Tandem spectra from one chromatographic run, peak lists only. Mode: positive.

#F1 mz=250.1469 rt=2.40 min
|mz|intensity (%)|
|---:|---:|
|242.0585|4|
|239.0282|6|
|234.9549|23|
|216.9451|7|
|205.0380|3|
|196.0769|6|
|179.0745|7|
|175.1229|8|
|172.0785|8|
|169.0925|5|
|168.0845|8|
|165.0582|6|
|160.0794|3|
|158.1000|7|
|146.0653|4|
|144.0847|14|
|138.0688|7|
|137.0651|100|
|136.0917|3|
|130.0925|3|
|129.0724|4|
|123.0475|4|
|122.0413|4|
|120.0856|4|
|110.0756|11|
|107.0562|7|
|91.0592|3|
|86.1011|4|
|84.0856|5|
|84.0483|3|
|70.0694|3|

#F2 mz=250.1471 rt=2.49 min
|mz|intensity (%)|
|---:|---:|
|250.1476|3|
|235.9587|3|
|234.9535|11|
|216.9433|2|
|214.0880|2|
|198.9333|3|
|196.0795|6|
|179.0688|2|
|175.1233|4|
|173.0814|5|
|172.0803|11|
|170.0955|2|
|169.0888|3|
|168.0836|11|
|167.0757|3|
|160.0815|5|
|158.1005|8|
|157.0878|3|
|156.0825|4|
|154.0708|5|
|151.0790|3|
|147.1174|2|
|144.0866|12|
|142.0707|2|
|141.1083|2|
|138.0672|6|
|137.0645|100|
|130.0922|3|
|122.0416|5|
|120.0833|3|
|119.0500|2|
|110.0760|8|
|107.0525|3|
|86.1025|4|
|84.0868|6|
|70.0716|3|

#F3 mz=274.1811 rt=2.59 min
|mz|intensity (%)|
|---:|---:|
|252.9632|10|
|238.1862|3|
|234.9557|35|
|217.9450|3|
|216.9453|8|
|207.1249|3|
|206.1211|100|
|198.9338|6|
|186.1026|2|
|184.0802|4|
|175.1219|5|
|173.1327|14|
|170.0661|7|
|159.0990|4|
|149.0635|9|
|147.1184|8|
|142.0719|3|
|136.0797|6|
|132.0881|3|
|130.0927|13|
|130.0722|3|
|129.1454|2|
|129.1068|7|
|128.1130|5|
|121.0689|3|
|118.0907|2|
|116.0752|3|
|112.1174|5|
|110.0775|3|
|107.0537|59|
|100.0814|5|
|86.1021|9|
|84.0865|10|
|84.0512|3|
|72.0864|6|
|70.0717|3|

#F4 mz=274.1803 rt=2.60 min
|mz|intensity (%)|
|---:|---:|
|256.1949|9|
|252.9665|18|
|238.1851|9|
|235.9563|6|
|234.9552|60|
|220.1680|5|
|216.9453|14|
|206.1214|100|
|198.9324|5|
|184.0795|5|
|175.1240|10|
|173.1315|27|
|170.0637|10|
|159.0967|7|
|156.0822|7|
|149.0641|13|
|147.1151|11|
|144.0862|6|
|136.0791|10|
|132.0867|5|
|130.0914|16|
|130.0682|11|
|129.1066|20|
|128.1114|8|
|121.0691|6|
|120.0858|9|
|118.0912|5|
|116.0755|7|
|110.0754|6|
|108.0545|5|
|107.0541|68|
|86.1017|18|
|84.0865|21|
|84.0497|8|
|72.0874|9|
|70.0715|10|

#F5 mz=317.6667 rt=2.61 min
|mz|intensity (%)|
|---:|---:|
|288.1733|10|
|260.1414|15|
|229.1596|8|
|225.1068|7|
|204.1384|7|
|197.1117|7|
|185.0740|7|
|173.1358|7|
|173.0943|13|
|170.0647|16|
|168.0840|8|
|159.0956|100|
|158.0857|11|
|158.0646|13|
|157.0788|15|
|156.0786|13|
|147.1183|13|
|146.0625|9|
|138.0600|8|
|136.0805|22|
|132.0851|23|
|132.0477|11|
|130.0910|39|
|130.0701|32|
|129.1079|10|
|129.0694|10|
|120.0887|12|
|116.0762|17|
|111.0780|7|
|110.0760|18|
|102.0606|24|
|86.1020|21|
|84.0868|29|
|84.0499|19|
|72.0876|9|
|70.0724|12|

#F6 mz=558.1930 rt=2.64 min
|mz|intensity (%)|
|---:|---:|
|558.1923|100|
|549.1855|11|
|527.1890|16|
|508.1657|11|
|507.6653|37|
|498.6694|9|
|498.1735|17|
|484.6665|13|
|463.1161|9|
|448.1378|13|
|445.6629|16|
|445.1631|37|
|436.1562|8|
|423.1475|11|
|417.1341|9|
|414.6629|9|
|414.1611|11|
|386.1374|9|
|376.1360|9|
|354.1086|9|
|335.1124|13|
|312.1151|11|
|227.1030|10|
|204.0920|23|
|203.1084|14|
|186.0815|13|
|168.0703|13|
|159.0833|8|
|144.0694|24|
|139.0620|8|
|138.0597|30|
|136.0815|9|
|129.1068|8|
|126.0602|64|
|125.0759|9|
|70.0707|14|

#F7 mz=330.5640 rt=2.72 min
|mz|intensity (%)|
|---:|---:|
|300.0420|4|
|283.0349|3|
|282.0319|35|
|264.0211|18|
|256.0526|13|
|254.0366|7|
|246.0105|7|
|238.0421|13|
|236.0288|3|
|228.0578|5|
|220.0325|9|
|218.0164|2|
|210.0475|7|
|208.0647|3|
|202.0213|7|
|192.0374|5|
|190.0541|5|
|174.0266|3|
|163.0625|8|
|162.0595|100|
|144.0494|5|
|134.0649|3|

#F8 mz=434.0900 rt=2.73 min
|mz|intensity (%)|
|---:|---:|
|300.0415|4|
|283.0355|3|
|282.0316|25|
|264.0217|12|
|256.0524|3|
|246.0109|5|
|238.0421|2|
|231.0495|5|
|230.0461|100|
|208.0647|10|
|190.0539|9|
|163.0625|5|
|162.0596|50|

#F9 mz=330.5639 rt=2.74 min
|mz|intensity (%)|
|---:|---:|
|300.0419|5|
|283.0346|4|
|282.0318|34|
|264.0218|17|
|256.0523|12|
|254.0372|6|
|246.0108|6|
|238.0422|13|
|236.0277|3|
|228.0582|6|
|220.0322|10|
|218.0156|2|
|210.0479|7|
|208.0643|4|
|202.0213|9|
|192.0372|4|
|190.0536|5|
|174.0268|3|
|163.0626|9|
|162.0596|100|
|144.0487|4|
|134.0643|3|

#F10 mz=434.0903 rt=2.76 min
|mz|intensity (%)|
|---:|---:|
|300.0420|4|
|283.0351|4|
|282.0319|29|
|264.0215|13|
|256.0526|3|
|246.0110|5|
|238.0425|3|
|231.0490|5|
|230.0461|100|
|208.0642|11|
|190.0538|10|
|163.0629|7|
|162.0595|56|

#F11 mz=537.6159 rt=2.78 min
|mz|intensity (%)|
|---:|---:|
|472.0772|5|
|471.0720|19|
|455.0678|3|
|454.0654|15|
|453.0620|61|
|411.0771|3|
|328.0353|5|
|300.0420|7|
|283.0337|6|
|282.0320|47|
|265.0251|3|
|264.0221|21|
|246.0103|7|
|236.0410|2|
|209.0678|4|
|208.0642|45|
|191.0574|5|
|190.0533|32|
|163.0624|10|
|162.0594|100|

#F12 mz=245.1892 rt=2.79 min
|mz|intensity (%)|
|---:|---:|
|238.0419|25|
|236.0261|9|
|228.0585|13|
|226.0433|5|
|220.0321|17|
|218.0182|7|
|210.0483|20|
|208.0316|4|
|202.0218|14|
|200.0056|5|
|192.0368|10|
|190.0220|5|
|188.0376|2|
|184.0125|4|
|174.0261|5|
|172.0099|2|
|163.0618|8|
|162.0594|100|
|148.0441|4|
|147.1200|2|
|144.0489|19|
|136.0803|4|
|134.0646|12|
|130.0920|3|
|120.0854|10|
|116.0541|9|
|86.1019|28|
|85.0334|5|
|84.0859|4|
|72.0867|4|
|69.0769|2|

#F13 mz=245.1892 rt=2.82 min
|mz|intensity (%)|
|---:|---:|
|238.0416|23|
|236.0276|9|
|230.0835|3|
|228.0562|14|
|226.0414|6|
|220.0311|16|
|218.0150|7|
|210.0474|22|
|208.0308|4|
|202.0218|16|
|192.0377|15|
|190.0211|4|
|188.0380|6|
|184.0121|7|
|175.1264|4|
|174.0268|6|
|172.0078|3|
|163.0625|7|
|162.0593|100|
|155.1208|4|
|144.0490|20|
|136.0804|5|
|134.0657|10|
|132.1045|4|
|130.0924|8|
|129.1060|3|
|123.1223|8|
|120.0856|14|
|116.0537|8|
|103.0589|3|
|91.0592|4|
|86.1023|61|
|85.0347|5|
|84.0857|7|
|70.0720|4|
|69.0770|5|

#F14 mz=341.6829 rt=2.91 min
|mz|intensity (%)|
|---:|---:|
|324.1345|16|
|306.1221|14|
|295.1035|3|
|294.1855|3|
|288.1113|5|
|280.1484|3|
|270.1240|4|
|267.1128|10|
|253.0976|10|
|252.1114|9|
|250.0898|3|
|249.1029|9|
|239.1192|3|
|221.1072|10|
|212.0978|3|
|207.0930|8|
|201.1280|3|
|176.0843|5|
|167.0747|8|
|166.0649|5|
|163.0641|4|
|162.0592|18|
|159.0811|7|
|156.0823|6|
|155.0995|4|
|141.1095|3|
|136.0850|4|
|130.0914|4|
|116.0751|7|
|111.0802|6|
|110.0765|100|
|95.0661|3|
|93.0512|3|
|86.1027|21|
|84.0873|6|
|84.0507|4|

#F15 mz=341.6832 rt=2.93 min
|mz|intensity (%)|
|---:|---:|
|324.1321|12|
|306.1228|16|
|296.1399|4|
|288.1122|8|
|270.1247|4|
|268.1181|3|
|267.1121|10|
|261.1017|3|
|253.0965|9|
|252.1112|6|
|249.1013|10|
|239.1171|4|
|235.0890|5|
|224.1174|3|
|221.1073|10|
|212.0950|4|
|207.0903|6|
|167.0756|6|
|166.0902|3|
|166.0649|6|
|162.0609|12|
|159.0818|8|
|156.0806|5|
|147.1184|4|
|141.1066|6|
|141.0718|3|
|137.0661|4|
|136.0799|4|
|130.0901|4|
|120.0857|4|
|116.0758|7|
|111.0784|5|
|110.0764|100|
|102.0615|3|
|86.1025|23|
|84.0868|4|

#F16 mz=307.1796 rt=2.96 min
|mz|intensity (%)|
|---:|---:|
|307.1790|19|
|267.1119|10|
|264.2104|5|
|249.1021|8|
|239.1173|6|
|221.1677|6|
|221.1076|11|
|221.0465|6|
|203.0376|10|
|194.0972|4|
|176.0858|14|
|175.1220|10|
|170.0999|10|
|166.0998|4|
|166.0647|4|
|162.0595|5|
|158.0916|4|
|156.0842|4|
|147.1167|4|
|146.0316|7|
|138.0671|4|
|137.0646|39|
|136.0783|4|
|130.0930|5|
|130.0701|10|
|129.1069|5|
|128.0743|7|
|120.0857|10|
|116.0763|7|
|112.0921|61|
|110.0762|31|
|107.0540|6|
|86.1025|23|
|84.0859|9|
|72.0855|4|
|70.0718|100|

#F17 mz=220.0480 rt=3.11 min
|mz|intensity (%)|
|---:|---:|
|204.0347|6|
|203.0285|3|
|202.0217|32|
|193.9956|3|
|192.0390|4|
|186.0242|4|
|184.0119|16|
|176.0436|2|
|174.0296|4|
|156.0616|2|
|147.0680|8|
|146.0647|100|
|145.0566|4|
|132.0491|8|
|130.0699|3|
|129.0539|5|
|128.0540|34|
|120.0868|4|
|118.0703|9|
|117.0627|3|
|110.0754|4|
|108.0563|2|
|107.0548|13|
|103.0577|3|
|95.0568|2|

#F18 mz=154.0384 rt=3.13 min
|mz|intensity (%)|
|---:|---:|
|147.0692|5|
|146.0634|44|
|144.0486|13|
|133.0568|15|
|132.0496|41|
|130.0675|27|
|129.0614|100|
|128.0544|74|
|105.0531|5|
|104.0546|13|
|102.0500|9|

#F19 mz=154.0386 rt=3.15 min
|mz|intensity (%)|
|---:|---:|
|146.0658|37|
|145.0569|9|
|144.0489|8|
|133.0531|8|
|132.0499|34|
|130.0684|28|
|129.0621|100|
|129.0290|5|
|128.0537|82|
|119.0541|5|
|118.0685|4|
|117.0621|5|
|105.0538|8|
|104.0571|10|
|103.0586|4|
|102.0510|13|
|56.9740|4|

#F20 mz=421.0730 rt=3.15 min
|mz|intensity (%)|
|---:|---:|
|418.1328|8|
|339.2280|19|
|321.2198|9|
|284.0475|18|
|276.2008|17|
|275.2156|6|
|267.0420|11|
|266.0363|100|
|264.1348|5|
|263.1414|21|
|249.0283|6|
|248.0259|50|
|247.1092|6|
|240.0589|17|
|238.0424|10|
|230.0159|19|
|222.0459|11|
|220.0308|8|
|214.0532|5|
|204.0387|9|
|202.0901|5|
|202.0210|10|
|186.0256|7|
|175.1228|7|
|173.1324|10|
|171.1166|6|
|147.1170|6|
|146.0640|21|
|143.1225|5|
|136.0796|18|
|130.0922|6|
|120.0847|10|
|110.0758|13|
|86.1014|9|
|84.0874|8|
|70.0705|9|

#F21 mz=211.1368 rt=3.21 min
|mz|intensity (%)|
|---:|---:|
|202.0232|9|
|185.0918|5|
|184.0904|5|
|184.0114|6|
|165.1320|7|
|158.9726|5|
|155.0757|9|
|151.1169|40|
|149.1010|8|
|147.1200|20|
|146.0648|30|
|137.0645|7|
|134.1099|6|
|133.1059|100|
|132.0505|9|
|131.0896|16|
|128.0531|11|
|123.1213|6|
|119.0892|15|
|118.0675|8|
|113.0685|6|
|109.1057|15|
|109.0693|52|
|107.0895|6|
|106.0785|10|
|105.0757|66|
|105.0491|6|
|95.0908|5|
|95.0556|18|
|93.0750|15|
|91.0596|35|
|84.9664|7|
|84.0895|7|
|81.0760|23|
|79.0589|19|
|67.0643|7|

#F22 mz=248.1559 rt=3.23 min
|mz|intensity (%)|
|---:|---:|
|239.1116|2|
|229.2061|4|
|226.0982|13|
|225.0950|100|
|212.1799|2|
|211.0775|4|
|210.0715|16|
|207.0851|6|
|197.1340|3|
|197.1004|4|
|182.0761|7|
|181.0691|4|
|179.0886|5|
|178.0823|3|
|163.0433|4|
|156.1246|4|
|155.1227|56|
|155.0916|2|
|154.0822|2|
|153.1064|2|
|147.0492|3|
|133.1055|2|
|131.0542|11|
|129.1433|4|
|123.0485|2|
|121.0691|3|
|120.0616|7|
|119.0539|7|
|113.0765|10|
|112.1172|20|
|110.1020|2|
|107.0544|14|
|104.0671|5|
|103.0594|6|
|91.0602|11|
|84.0862|17|

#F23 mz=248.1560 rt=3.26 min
|mz|intensity (%)|
|---:|---:|
|239.1101|2|
|229.2054|4|
|226.0978|13|
|225.0948|100|
|212.1797|3|
|211.0776|5|
|210.0715|15|
|207.0841|5|
|197.1331|2|
|197.1001|5|
|197.0642|2|
|182.0765|7|
|181.0673|3|
|179.0885|6|
|178.0818|4|
|163.0432|4|
|156.1258|4|
|155.1226|57|
|154.0817|3|
|153.1073|2|
|147.0490|2|
|131.0542|11|
|129.1438|5|
|120.0614|9|
|119.0541|7|
|113.0763|11|
|112.1173|22|
|110.1011|2|
|107.0541|13|
|105.0753|2|
|105.0509|2|
|104.0671|5|
|103.0593|6|
|91.0598|9|
|84.0868|13|

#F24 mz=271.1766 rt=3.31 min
|mz|intensity (%)|
|---:|---:|
|241.0416|5|
|229.2057|6|
|223.0332|7|
|212.1798|4|
|211.0385|4|
|209.0447|3|
|206.1207|12|
|205.0215|4|
|197.1335|3|
|192.0776|4|
|191.0745|46|
|187.0390|4|
|165.0953|20|
|164.0834|4|
|163.0797|19|
|156.1262|3|
|155.1226|46|
|151.0778|8|
|150.0720|48|
|149.0630|6|
|148.0568|8|
|135.0486|15|
|134.0774|5|
|133.0697|6|
|132.0614|3|
|129.1430|8|
|121.0700|12|
|119.0531|3|
|113.1205|3|
|113.0764|11|
|112.1171|35|
|108.0585|8|
|107.0544|100|
|105.0754|5|
|103.0592|4|
|84.0868|14|

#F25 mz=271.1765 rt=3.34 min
|mz|intensity (%)|
|---:|---:|
|229.2055|5|
|212.1823|2|
|211.0376|2|
|206.1209|11|
|197.1336|3|
|192.0767|4|
|191.0743|39|
|166.0975|3|
|165.0958|20|
|163.0797|18|
|160.0558|2|
|156.1259|3|
|155.1225|50|
|151.0784|9|
|150.0718|47|
|149.0631|3|
|148.0569|7|
|136.0534|2|
|135.0482|16|
|134.0767|5|
|133.0693|4|
|132.0614|4|
|129.1422|5|
|121.0702|8|
|120.0850|3|
|120.0613|2|
|119.0534|3|
|113.1216|3|
|113.0762|11|
|112.1174|36|
|108.0580|8|
|107.0541|100|
|105.0745|4|
|105.0511|3|
|103.0589|3|
|84.0869|16|

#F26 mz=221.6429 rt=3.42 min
|mz|intensity (%)|
|---:|---:|
|206.1220|19|
|163.0624|5|
|162.0595|58|
|149.0640|2|
|148.0443|4|
|144.0489|11|
|134.0649|7|
|121.0701|4|
|116.0551|6|
|108.0578|7|
|107.0544|100|
|105.0497|3|
|72.0875|3|

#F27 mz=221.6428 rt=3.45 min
|mz|intensity (%)|
|---:|---:|
|206.1221|21|
|163.0626|4|
|162.0597|54|
|149.0654|2|
|148.0446|3|
|144.0493|11|
|134.0639|8|
|121.0698|5|
|116.0542|6|
|108.0579|5|
|107.0544|100|
|105.0503|4|
|72.0869|2|

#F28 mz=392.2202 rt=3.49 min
|mz|intensity (%)|
|---:|---:|
|320.1766|11|
|319.1744|74|
|263.1038|6|
|259.0889|5|
|244.1684|9|
|201.1253|5|
|200.1496|8|
|200.0717|4|
|199.1482|100|
|187.1496|8|
|183.1179|7|
|181.1391|10|
|175.1233|8|
|175.0953|6|
|171.1542|40|
|166.0914|10|
|156.1260|5|
|155.1235|19|
|147.1189|9|
|142.1277|8|
|136.0793|15|
|133.1066|5|
|132.0843|7|
|130.0902|6|
|130.0711|7|
|129.1049|4|
|122.0690|4|
|120.0851|30|
|113.0779|4|
|110.0756|9|
|98.1020|71|
|88.0801|7|
|86.1026|35|
|86.0674|5|
|72.0883|5|
|70.0718|5|

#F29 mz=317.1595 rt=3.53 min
|mz|intensity (%)|
|---:|---:|
|317.1599|93|
|287.0493|12|
|269.0882|3|
|269.0350|4|
|256.0614|3|
|246.1449|7|
|245.1391|100|
|215.0953|3|
|193.0940|3|
|183.1170|3|
|181.0584|3|
|179.0764|3|
|177.0647|3|
|170.0649|3|
|159.0957|9|
|158.1175|3|
|157.1379|8|
|155.0901|3|
|147.0807|3|
|146.0605|3|
|145.1044|4|
|145.0327|3|
|137.0665|3|
|136.0797|3|
|132.0852|4|
|130.0931|3|
|130.0702|5|
|130.0542|4|
|122.0927|3|
|121.0879|3|
|120.0848|17|
|110.0793|8|
|107.0543|4|
|91.0594|3|
|86.1014|13|
|70.0731|4|

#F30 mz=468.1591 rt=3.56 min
|mz|intensity (%)|
|---:|---:|
|468.1594|100|
|455.2556|37|
|352.0773|3|
|324.2300|7|
|307.2035|8|
|306.2212|4|
|294.2212|6|
|279.1731|3|
|277.1927|7|
|276.2092|3|
|263.1466|3|
|250.1475|15|
|237.1366|2|
|236.1319|33|
|235.1460|5|
|220.1385|4|
|207.1241|3|
|206.1213|82|
|205.1362|4|
|188.0762|2|
|179.0741|3|
|177.0591|5|
|159.0971|3|
|149.0652|4|
|147.0493|6|
|143.1207|2|
|137.0643|15|
|136.0810|3|
|120.0858|5|
|110.0749|3|
|107.0540|8|
|100.0805|2|
|86.1021|4|
|84.0863|3|
|72.0872|2|
|70.0720|2|

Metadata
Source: Mus musculus
Mass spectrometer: impact
Preparation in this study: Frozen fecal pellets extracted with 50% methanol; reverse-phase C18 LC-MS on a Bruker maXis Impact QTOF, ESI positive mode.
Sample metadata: material: feces; treatment: uninfected control; time: day 21 post-infection; infection phase: post; latitude and longitude as deposited: 32.84 N, 117.26 W; health: healthy; method: LC-MS C18 positive ESI, maXis Impact; extract: 50% methanol
MassIVE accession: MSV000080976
